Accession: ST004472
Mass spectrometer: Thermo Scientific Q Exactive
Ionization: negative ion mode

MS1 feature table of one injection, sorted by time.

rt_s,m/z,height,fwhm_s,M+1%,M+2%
180,319.027,1.2e5,11,-,-
181,319.176,5.5e5,6,18,-
181,544.267,5.2e5,5,30,-
181,462.286,4.5e5,7,32,-
181,457.235,3.7e5,6,-,-
181,167.061,3.2e5,5,-,-
181,451.213,2.9e5,4,-,-
181,181.077,2.6e5,5,-,-
181,605.365,2.1e5,5,-,-
181,243.160,1.4e5,5,-,-
181,440.162,1.4e5,5,-,-
181,723.401,1.4e5,4,-,-
181,460.245,1.3e5,5,-,-
181,582.819,1.2e5,2,-,-
181,975.639,1.1e5,4,-,-
181,476.278,9.4e5,5,25,-
181,581.301,9.3e5,6,-,-
181,628.360,7.8e5,5,-,-
181,604.322,7.3e5,4,34,-
181,568.361,7.3e5,4,34,-
181,478.294,6.9e5,5,30,-
181,508.340,6.7e5,6,33,-
181,661.275,6.6e5,5,28,-
181,632.300,5.6e5,7,43,-
181,643.288,5.4e5,5,36,-
181,528.308,4.7e5,5,-,-
181,433.235,4.3e5,6,-,-
181,285.126,4.2e5,6,19,-
181,571.288,4.0e5,5,31,-
181,597.304,3.6e5,5,31,-
181,496.267,3.3e5,5,-,-
181,580.320,3.3e5,3,37,-
181,552.330,2.9e5,4,-,-
181,498.263,2.9e5,8,37,-
181,409.235,2.8e5,5,-,-
181,540.330,2.8e5,5,-,-
181,562.336,2.5e5,6,-,-
181,504.310,2.5e5,5,-,-
181,901.498,2.2e5,5,59,-
181,458.348,2.2e5,4,-,-
181,466.293,2.1e5,5,-,-
181,596.392,2.0e5,5,-,-
181,437.267,2.0e5,5,-,-
181,377.218,1.9e5,5,-,-
181,598.372,1.8e5,4,-,-
181,171.056,1.8e5,7,-,-
181,524.657,1.7e5,6,-,-
181,606.378,1.6e5,4,-,-
181,663.290,1.6e5,6,-,-
181,514.672,1.6e5,4,-,-
181,621.339,1.6e5,5,-,-
181,306.164,1.5e5,5,-,-
181,245.139,1.5e5,5,-,-
181,951.544,1.5e5,6,51,-
181,618.341,1.5e5,4,-,-
181,428.172,1.2e5,6,-,-
181,545.320,1.2e5,6,-,-
181,838.559,1.2e5,7,-,-
181,513.664,1.2e5,3,-,-
181,307.264,1.1e5,3,-,-
181,568.267,8.2e5,5,31,-
181,840.575,7.5e5,7,51,16
181,595.288,7.4e5,5,37,-
181,526.293,4.5e5,5,32,-
181,174.056,3.9e5,7,-,-
181,435.251,3.0e5,6,-,-
181,331.176,3.0e5,7,-,-
181,85.029,2.4e5,8,-,-
181,933.532,2.3e5,5,53,-
181,645.304,2.2e5,4,39,-
181,228.160,1.8e5,5,-,-
181,570.340,1.7e5,4,-,-
181,935.546,1.4e5,6,-,-
181,681.355,1.4e5,6,-,-
181,506.324,1.4e5,4,-,-
181,553.929,1.3e5,2,-,-
181,606.284,1.3e5,4,-,-
181,594.341,1.3e5,4,-,-
181,243.123,1.2e5,14,-,-
181,295.155,1.2e5,12,-,-
181,501.665,1.1e5,6,-,-
181,245.093,1.1e5,7,-,-
181,608.392,1.1e5,3,-,-
181,315.181,1.1e5,4,-,-
182,481.235,1.7e5,6,-,-
182,485.091,1.6e5,7,-,-
182,143.071,1.5e5,35,-,-
182,628.325,1.4e5,4,-,-
182,229.144,1.3e5,7,-,-
182,385.223,1.1e5,5,-,-
182,454.111,1.1e5,5,-,-
182,383.207,1.1e5,5,-,-
182,305.160,7.5e5,6,-,-
182,525.302,4.6e5,6,-,-
182,634.316,3.0e5,6,30,-
182,307.112,2.8e5,6,-,-
182,299.186,1.7e5,7,-,-
182,576.286,1.5e5,6,-,-
182,546.314,1.4e5,6,-,-
182,361.183,1.4e5,6,-,-
182,438.261,1.3e5,6,-,-
182,152.035,1.2e5,68,-,-
182,842.543,1.1e5,2,-,-
182,656.369,1.1e5,4,-,-
182,172.098,9.0e5,6,10,-
182,864.574,4.6e5,6,54,-
182,544.317,4.1e5,6,-,-
182,87.045,3.8e5,72,-,-
182,816.574,2.8e5,7,48,-
182,929.529,2.6e5,5,55,-
182,436.244,1.8e5,6,-,-
182,888.572,1.4e5,5,-,-
182,529.312,1.4e5,5,-,-
182,131.035,1.4e5,11,-,-
182,241.217,1.2e5,4,-,-
182,508.248,1.2e5,4,-,-
182,273.171,1.1e5,6,-,-
182,117.055,1.1e5,33,-,-
182,159.056,8.1e5,9,12,-
182,225.007,1.8e5,13,-,-
182,224.165,1.6e5,10,-,-
182,434.239,1.4e5,6,-,-
182,146.028,1.3e5,8,-,-
182,241.108,1.3e5,15,-,-
182,171.066,1.2e5,15,-,-
183,303.145,3.3e5,8,-,-
183,98.967,2.4e5,27,-,-
183,255.141,1.4e5,5,-,-
183,291.145,1.3e5,7,-,-
183,231.077,2.4e5,9,-,-
183,99.008,2.3e5,5,-,-
183,841.534,2.2e5,8,70,-
183,338.012,1.5e5,5,-,-
183,158.082,5.5e5,7,-,-
183,335.171,2.9e5,7,-,-
183,406.421,1.8e5,3,-,-
183,140.035,1.1e5,7,-,-
183,368.014,1.1e5,6,-,-
184,515.102,6.1e5,5,-,-
184,345.087,3.4e5,7,-,-
184,215.092,1.4e5,8,-,-
184,184.097,1.4e5,7,-,-
184,616.291,1.2e5,6,-,-
184,242.103,1.1e5,9,-,-
184,197.808,5.3e5,4,-,-
184,178.051,3.8e5,8,-,-
184,199.805,2.5e5,8,-,-
184,814.516,1.3e5,8,-,-
184,187.097,1.1e5,8,-,-
184,190.054,1.1e5,4,-,-
184,100.004,3.6e5,18,-,-
184,180.077,3.2e5,7,-,-
184,309.043,2.2e5,6,-,-
184,166.018,1.7e5,11,-,-
184,398.104,1.5e5,8,-,-
184,272.034,1.5e5,19,-,-
184,371.104,1.2e5,31,-,-
184,203.092,1.2e5,4,-,-
185,147.066,8.9e5,7,-,-
185,73.029,8.6e5,58,-,-
185,134.047,8.0e5,48,-,-
185,130.087,5.7e5,40,-,-
185,518.101,4.5e5,5,25,-
185,294.032,3.8e5,7,-,-
185,273.066,3.6e5,6,-,-
185,103.040,3.0e5,8,-,-
185,405.905,2.5e5,7,25,-
185,516.104,1.5e5,4,-,-
185,296.029,1.4e5,6,-,-
185,159.066,1.3e5,6,-,-
185,488.091,1.2e5,5,-,-
185,260.104,1.2e5,6,-,-
185,101.061,4.4e5,98,-,-
185,98.024,4.0e5,23,-,-
185,406.435,1.8e5,8,-,-
185,286.050,1.5e5,8,-,-
185,259.039,1.2e5,17,-,-
185,137.024,1.2e5,28,-,-
185,261.055,3.8e5,21,-,-
186,260.044,2.7e5,15,-,-
186,116.972,1.8e5,38,-,-
186,115.003,1.3e5,31,-,-
186,444.140,1.1e5,6,-,-
187,75.008,5.9e5,43,-,-
187,96.969,5.8e5,24,-,-
187,87.972,1.4e5,8,-,-
187,195.976,3.0e5,9,-,-
187,140.976,2.8e5,10,-,-
187,142.973,2.6e5,9,-,-
187,193.979,2.5e5,8,-,-
187,197.973,1.6e5,11,-,-
188,116.071,2.6e5,37,-,-
189,220.971,1.5e5,17,-,-
189,105.989,1.6e5,20,-,-
190,252.978,1.6e5,18,-,-
190,160.842,7.1e5,7,-,-
190,162.839,6.8e5,7,-,-
190,195.810,3.9e5,9,-,-
190,210.931,2.3e5,15,-,-
190,164.836,2.2e5,8,-,-
191,208.934,5.0e5,15,-,-
191,250.981,4.0e5,18,-,-
192,130.957,1.2e5,44,-,-
194,175.001,1.8e5,49,-,-
194,405.898,1.4e5,6,-,-
195,108.902,1.2e5,54,-,-
196,216.981,5.1e5,15,9,-
196,225.051,1.2e5,23,-,-
196,305.056,2.9e5,23,11,-
196,226.083,1.2e5,19,-,-
197,256.039,2.2e5,18,-,-
197,406.422,1.4e5,14,-,-
197,655.551,1.8e5,21,42,-
197,341.032,1.7e5,23,-,-
198,627.519,1.1e5,19,-,-
198,156.990,1.2e5,47,-,-
202,840.574,8.9e5,10,53,15
202,840.530,5.1e5,11,49,37
202,864.574,4.4e5,10,54,-
202,816.530,8.9e5,11,50,39
202,792.530,3.4e5,10,-,-
202,816.574,3.3e5,9,58,-
202,868.605,1.7e5,12,53,-
203,866.588,1.7e5,10,-,-
203,814.515,1.1e5,8,41,-
204,794.528,1.4e5,11,-,-
205,844.561,1.6e5,12,56,-
205,793.534,1.6e5,11,-,-
205,524.277,1.5e5,6,40,-
205,599.319,1.5e5,7,37,-
205,181.077,1.3e5,16,-,-
206,452.277,2.3e5,6,34,-
206,530.278,1.6e5,9,-,-
206,619.288,2.2e5,6,30,-
206,406.435,3.3e5,2,-,-
206,500.277,3.0e5,6,26,-
207,480.309,2.7e5,7,-,-
207,241.073,4.1e5,7,22,-
207,444.139,1.6e5,7,29,-
207,406.902,1.4e5,5,-,-
207,443.146,1.4e5,7,-,-
207,169.017,1.2e5,31,-,-
207,215.014,1.2e5,7,-,-
207,464.300,1.7e5,8,-,-
208,179.038,8.2e5,86,-,-
208,582.377,5.7e5,7,29,-
208,406.426,5.7e5,5,26,-
208,378.131,4.7e5,7,23,-
208,405.914,3.0e5,4,-,-
208,108.996,2.3e5,10,-,-
208,849.317,1.6e5,6,57,51
208,558.332,5.4e5,7,30,-
208,442.143,4.2e5,7,-,-
208,578.301,3.6e5,7,36,36
208,602.345,3.5e5,7,35,-
208,554.301,1.6e5,7,27,-
209,405.901,5.0e5,5,-,-
209,530.301,4.2e5,8,28,31
209,560.329,1.7e5,7,-,-
209,313.099,1.2e5,9,-,-
210,554.345,4.2e5,8,34,-
210,96.922,2.8e5,40,-,-
210,578.345,1.4e5,7,-,-
210,366.161,5.2e5,10,27,-
210,406.419,1.7e5,5,-,-
210,407.438,1.2e5,8,-,-
212,332.915,1.2e5,17,-,-
212,405.914,1.5e5,2,33,-
212,312.908,1.4e5,14,-,-
212,405.896,1.4e5,3,-,-
212,121.040,1.3e5,12,-,-
212,112.985,1.2e5,80,-,-
213,136.877,1.9e5,39,-,-
213,138.875,2.2e5,36,-,-
214,330.918,2.7e5,19,30,-
215,218.103,2.0e5,20,-,-
215,265.037,1.2e5,12,-,-
215,173.004,4.7e5,43,4,-
216,276.977,4.2e5,37,-,-
216,278.975,1.7e5,15,-,-
216,275.981,1.1e5,16,-,-
217,405.906,1.4e5,7,-,-
219,128.999,2.2e5,34,-,-
219,130.996,1.3e5,56,-,-
221,204.043,1.1e5,20,-,-
222,135.971,2.3e5,77,-,-
228,130.066,2.0e5,37,-,-
232,280.622,1.1e5,22,-,-
237,182.825,1.5e5,24,-,-
239,186.103,5.4e5,153,-,-
239,279.614,3.3e5,28,-,-
239,145.048,1.5e5,36,-,-
241,126.905,8.4e5,54,-,-
241,119.976,1.9e5,57,-,-
242,447.134,1.4e5,11,26,-
243,227.201,2.5e5,17,-,-
244,160.040,1.1e5,35,-,-
244,83.025,3.8e5,41,-,-
245,118.001,1.9e5,42,-,-
245,330.156,1.2e5,12,-,-
245,294.179,4.4e5,14,-,-
246,253.123,1.3e5,10,-,-
246,116.004,2.9e5,44,-,-
246,208.985,2.1e5,25,-,-
246,221.154,1.4e5,13,-,-
247,329.152,5.7e5,13,-,-
247,331.149,2.0e5,13,21,-
248,236.105,1.9e5,13,-,-
249,199.170,3.6e5,21,-,-
249,161.009,4.9e5,22,-,-
250,242.122,2.0e5,11,17,-
251,135.045,3.8e5,44,-,-
251,244.137,1.9e5,10,16,-
251,117.019,8.6e5,23,-,-
251,159.030,1.5e5,18,-,-
251,225.993,1.4e5,14,-,-
252,295.609,1.6e5,19,32,-
252,264.008,1.4e5,23,-,-
253,223.996,4.4e5,14,8,-
254,250.993,2.2e5,18,-,-
254,106.041,1.4e5,10,-,-
254,172.040,3.6e5,15,12,-
255,400.122,1.5e5,6,29,31
256,190.014,2.1e5,20,-,-
256,155.107,1.3e5,10,-,-
256,107.050,1.1e5,17,-,-
256,101.024,9.0e5,21,5,-
256,177.040,2.8e5,13,8,-
257,417.231,1.4e5,9,-,-
257,192.049,1.3e5,7,-,-
258,179.035,3.0e5,10,-,-
258,143.107,9.1e5,8,9,-
258,202.090,6.1e5,7,10,5
258,458.138,1.9e5,4,28,29
258,333.091,1.9e5,8,21,-
258,531.272,1.5e5,5,34,-
258,200.050,1.2e5,9,-,-
258,365.117,1.1e5,8,-,-
259,486.123,7.4e5,7,28,3
259,148.040,4.0e5,18,10,-
259,381.191,2.8e5,10,24,-
259,224.007,1.4e5,24,-,-
259,554.317,1.2e5,6,-,-
259,246.991,1.1e5,14,-,-
259,512.267,8.5e5,17,30,-
259,267.090,4.3e5,7,9,6
259,507.272,2.9e5,6,29,-
259,509.288,1.2e5,6,-,-
259,417.168,1.1e5,7,23,32
259,129.092,4.6e5,6,8,-
260,265.075,6.0e5,8,10,-
260,195.976,5.1e5,13,-,-
260,334.252,2.0e5,4,21,34
260,255.052,2.0e5,5,18,-
260,248.979,1.2e5,6,-,-
261,115.076,7.6e5,28,7,-
261,142.973,4.9e5,13,-,-
261,193.979,4.1e5,10,-,-
261,197.973,2.5e5,12,-,-
261,171.102,1.6e5,8,-,-
261,215.014,1.6e5,15,-,-
261,406.436,1.2e5,4,-,-
261,301.982,1.1e5,4,-,-
261,140.976,5.1e5,10,-,-
261,87.972,3.1e5,6,-,-
261,762.507,2.3e5,5,50,-
261,89.969,2.0e5,5,-,-
261,74.940,1.9e5,9,-,-
261,144.970,1.6e5,12,-,-
261,216.981,1.3e5,10,-,-
262,531.123,2.7e5,4,33,92
262,738.506,1.8e5,5,41,-
262,586.124,1.5e5,4,-,-
262,584.127,1.2e5,4,-,-
262,71.013,7.1e5,6,5,-
262,864.530,2.5e5,4,-,-
262,868.560,1.3e5,5,50,-
262,866.539,1.3e5,5,-,-
262,147.066,4.1e5,4,-,-
262,261.034,1.5e5,4,-,-
263,480.117,2.4e5,4,-,-
263,841.534,5.4e5,5,-,-
263,844.564,3.9e5,5,59,41
263,864.574,3.6e5,6,54,-
263,978.268,1.7e5,6,43,24
263,843.539,1.7e5,5,-,-
263,868.605,1.6e5,6,61,-
263,171.056,1.3e5,14,-,-
263,975.277,1.1e5,4,-,-
264,101.060,4.3e5,2,-,-
264,405.895,4.3e5,3,-,-
264,192.066,3.6e5,14,-,-
264,887.291,3.5e5,7,58,-
264,183.066,2.4e5,20,-,-
264,121.040,1.8e5,3,-,-
264,205.035,1.1e5,7,-,-
264,851.316,6.9e5,19,-,-
264,840.575,6.7e5,5,46,-
264,842.538,3.9e5,5,-,-
264,814.515,2.0e5,4,56,-
